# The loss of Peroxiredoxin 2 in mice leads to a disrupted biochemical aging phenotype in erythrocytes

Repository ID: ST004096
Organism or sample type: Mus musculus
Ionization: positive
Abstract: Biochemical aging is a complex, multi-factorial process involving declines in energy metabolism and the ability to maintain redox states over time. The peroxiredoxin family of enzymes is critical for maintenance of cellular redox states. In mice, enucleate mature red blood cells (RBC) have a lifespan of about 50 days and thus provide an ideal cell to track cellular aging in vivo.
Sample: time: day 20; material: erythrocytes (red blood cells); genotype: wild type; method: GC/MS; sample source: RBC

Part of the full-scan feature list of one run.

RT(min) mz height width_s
3.50 189.2 8.5e5 1
3.50 131.1 7.8e5 2
3.50 117.1 7.4e5 1
3.50 116.1 6.7e5 1
3.50 114.1 6.5e5 2
3.50 58.1 5.4e5 2
3.50 85.0 3.5e5 2
3.50 79.6 3.5e5 1
3.50 98.3 3.5e5 2
3.52 56.1 1.4e7 1
3.52 71.1 6.1e6 1
3.52 113.1 3.6e6 1
3.52 70.1 2.0e6 1
3.52 112.3 8.4e5 1
3.52 54.1 7.3e5 1
3.52 55.1 6.9e5 1
3.54 163.1 9.6e5 1
3.55 171.1 2.6e6 1
3.55 170.1 3.4e5 2
3.55 172.2 7.0e5 2
3.55 78.0 2.9e5 1
3.55 64.1 3.8e5 2
3.56 142.5 2.4e6 2
3.56 73.0 7.4e7 1
3.56 144.1 6.9e7 1
3.56 158.1 2.1e7 1
3.56 59.1 1.0e7 1
3.56 70.1 4.7e6 1
3.56 102.1 4.3e6 1
3.56 100.1 3.7e6 1
3.56 142.2 2.1e6 2
3.56 86.1 2.1e6 1
3.56 56.1 2.1e6 1
3.56 58.1 2.0e6 1
3.56 98.1 1.9e6 1
3.56 57.1 1.9e6 1
3.56 71.2 1.8e6 1
3.56 157.0 1.7e6 1
3.56 114.1 1.7e6 1
3.56 55.1 1.4e6 1
